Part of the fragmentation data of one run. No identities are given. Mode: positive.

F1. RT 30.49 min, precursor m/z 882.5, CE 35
# MZ | norm. int.
455.3 | 106
487.2 | 334
501.2 | 895
502.3 | 210
515.1 | 942
516.2 | 174
571.2 | 999
572.3 | 165
796.5 | 158
838.4 | 128

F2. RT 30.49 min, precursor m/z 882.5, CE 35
# MZ | norm. int.
279.3 | 78
469.2 | 81
487.2 | 336
501.2 | 881
515.2 | 999
571.1 | 801
589.1 | 88
796.3 | 83
837.4 | 165
838.4 | 171

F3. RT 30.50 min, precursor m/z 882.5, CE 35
# MZ | norm. int.
279.0 | 92
455.4 | 94
487.2 | 330
501.2 | 826
502.3 | 342
515.2 | 999
516.2 | 270
571.2 | 907
572.2 | 340
839.4 | 140

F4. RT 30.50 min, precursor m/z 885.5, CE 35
# MZ | norm. int.
487.2 | 288
501.2 | 918
502.3 | 328
515.1 | 999
516.2 | 315
571.1 | 878
572.2 | 322
573.3 | 130
619.3 | 232
840.5 | 155

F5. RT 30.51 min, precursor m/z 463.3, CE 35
# MZ | norm. int.
232.4 | 81
238.2 | 292
255.5 | 83
256.1 | 381
296.5 | 323
297.3 | 88
320.2 | 122
338.0 | 175
355.8 | 999
445.5 | 113

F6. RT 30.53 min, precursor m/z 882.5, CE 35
# MZ | norm. int.
455.3 | 125
487.1 | 290
501.2 | 927
502.2 | 173
515.2 | 944
516.2 | 178
571.1 | 999
572.1 | 200
589.3 | 155
838.5 | 139

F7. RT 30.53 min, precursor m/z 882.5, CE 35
# MZ | norm. int.
275.3 | 107
455.2 | 89
487.3 | 276
501.2 | 834
515.2 | 999
571.1 | 743
589.3 | 235
796.4 | 105
837.5 | 231
838.3 | 202

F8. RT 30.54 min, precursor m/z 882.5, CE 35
# MZ | norm. int.
487.1 | 314
501.2 | 930
502.2 | 309
515.1 | 999
516.2 | 304
571.1 | 953
572.2 | 380
589.2 | 404
590.3 | 150
839.4 | 215

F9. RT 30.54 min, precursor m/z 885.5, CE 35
# MZ | norm. int.
487.1 | 273
501.2 | 812
502.2 | 301
515.2 | 774
516.1 | 342
571.1 | 999
572.1 | 303
589.2 | 473
619.3 | 258
840.4 | 259

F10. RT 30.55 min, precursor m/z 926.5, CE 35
# MZ | norm. int.
499.3 | 107
531.1 | 292
545.3 | 776
546.3 | 103
559.2 | 990
560.1 | 159
615.1 | 999
616.2 | 130
882.4 | 165
883.5 | 121

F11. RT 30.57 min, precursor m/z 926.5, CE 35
# MZ | norm. int.
531.2 | 246
545.2 | 709
546.2 | 152
559.2 | 888
560.3 | 204
614.6 | 142
615.2 | 999
616.2 | 229
881.6 | 118
882.5 | 141

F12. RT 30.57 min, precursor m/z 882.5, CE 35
# MZ | norm. int.
275.2 | 284
439.2 | 136
487.1 | 220
501.3 | 716
515.2 | 501
571.2 | 789
589.2 | 999
590.3 | 182
796.5 | 170
838.5 | 332

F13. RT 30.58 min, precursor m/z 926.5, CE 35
# MZ | norm. int.
323.1 | 104
499.4 | 106
513.1 | 114
531.2 | 299
545.2 | 752
559.2 | 999
615.2 | 957
633.1 | 85
881.5 | 132
882.5 | 211

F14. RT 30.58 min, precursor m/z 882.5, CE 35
# MZ | norm. int.
275.2 | 277
439.3 | 191
501.2 | 435
502.2 | 180
515.1 | 373
571.2 | 462
572.2 | 230
589.2 | 999
590.2 | 350
839.4 | 242

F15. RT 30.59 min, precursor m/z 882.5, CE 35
# MZ | norm. int.
275.3 | 289
319.2 | 161
501.2 | 454
515.1 | 429
571.3 | 500
589.2 | 999
796.4 | 135
837.1 | 152
837.7 | 350
838.5 | 373

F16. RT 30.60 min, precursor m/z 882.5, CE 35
# MZ | norm. int.
275.3 | 232
501.2 | 309
515.3 | 135
571.2 | 403
589.2 | 999
590.2 | 232
796.5 | 137
837.5 | 196
838.5 | 249
839.5 | 148

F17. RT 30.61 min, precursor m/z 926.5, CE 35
# MZ | norm. int.
531.2 | 231
545.2 | 671
559.1 | 999
560.1 | 120
614.6 | 109
615.3 | 929
616.3 | 147
633.2 | 290
882.4 | 284
883.6 | 124

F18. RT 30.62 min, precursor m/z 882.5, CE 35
# MZ | norm. int.
275.3 | 269
439.3 | 146
501.2 | 272
502.4 | 98
515.3 | 102
571.2 | 321
589.2 | 999
590.2 | 333
838.5 | 168
839.4 | 309

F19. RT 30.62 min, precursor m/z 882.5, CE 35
# MZ | norm. int.
275.3 | 298
439.2 | 132
461.2 | 122
501.4 | 295
515.1 | 184
571.2 | 404
589.2 | 999
796.4 | 143
837.5 | 324
838.5 | 345

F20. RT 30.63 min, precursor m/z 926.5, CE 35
# MZ | norm. int.
319.2 | 139
323.2 | 158
531.1 | 212
545.2 | 804
559.2 | 691
615.3 | 999
633.2 | 683
840.5 | 158
881.5 | 443
882.5 | 458

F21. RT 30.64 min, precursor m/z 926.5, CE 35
# MZ | norm. int.
275.3 | 190
545.2 | 627
559.1 | 397
615.1 | 668
633.2 | 999
634.2 | 184
840.4 | 203
881.6 | 255
882.6 | 361
883.5 | 244

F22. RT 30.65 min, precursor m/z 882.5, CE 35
# MZ | norm. int.
275.2 | 237
439.3 | 111
501.2 | 255
515.3 | 88
571.2 | 239
589.2 | 999
590.3 | 122
796.4 | 92
838.4 | 259
839.5 | 116

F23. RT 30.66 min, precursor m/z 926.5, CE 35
# MZ | norm. int.
275.3 | 188
319.2 | 161
545.2 | 407
559.1 | 336
615.3 | 453
616.2 | 194
633.3 | 999
634.3 | 312
882.5 | 184
883.5 | 335

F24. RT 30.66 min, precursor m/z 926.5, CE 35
# MZ | norm. int.
275.2 | 246
319.2 | 187
531.3 | 215
545.3 | 663
559.1 | 438
615.3 | 661
633.2 | 999
840.4 | 249
881.4 | 537
882.5 | 428

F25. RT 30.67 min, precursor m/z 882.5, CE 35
# MZ | norm. int.
275.2 | 338
439.2 | 165
461.1 | 163
501.2 | 280
502.3 | 162
571.2 | 356
572.3 | 153
589.2 | 999
590.3 | 453
839.5 | 295

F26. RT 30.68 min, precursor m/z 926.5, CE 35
# MZ | norm. int.
275.2 | 175
545.3 | 348
559.3 | 119
615.3 | 382
633.2 | 999
634.2 | 221
840.4 | 92
881.6 | 152
882.4 | 197
883.5 | 235

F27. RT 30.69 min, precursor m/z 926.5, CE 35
# MZ | norm. int.
275.2 | 224
319.2 | 117
545.2 | 280
559.1 | 143
615.2 | 331
633.2 | 999
634.3 | 405
840.4 | 114
882.3 | 135
883.4 | 426

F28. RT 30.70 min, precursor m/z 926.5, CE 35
# MZ | norm. int.
275.2 | 270
319.2 | 165
545.2 | 466
559.2 | 221
615.3 | 624
632.8 | 342
633.4 | 999
840.5 | 235
881.5 | 799
882.5 | 547

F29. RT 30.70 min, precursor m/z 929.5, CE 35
# MZ | norm. int.
275.3 | 252
319.2 | 128
545.2 | 217
615.3 | 308
616.3 | 142
633.2 | 999
634.3 | 497
635.3 | 145
883.5 | 267
884.4 | 289

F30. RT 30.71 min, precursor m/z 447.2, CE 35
# MZ | norm. int.
257.1 | 40
313.4 | 141
386.1 | 61
396.2 | 153
403.2 | 54
404.2 | 149
414.1 | 999
430.4 | 78
431.4 | 182
432.0 | 92

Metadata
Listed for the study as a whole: Medicago truncatula, blank sample
Mass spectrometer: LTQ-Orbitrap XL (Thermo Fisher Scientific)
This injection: treatment: 13C-labeled; tissue: shoot; cultivar: Jemalong A17; organism: Medicago truncatula
Dataset: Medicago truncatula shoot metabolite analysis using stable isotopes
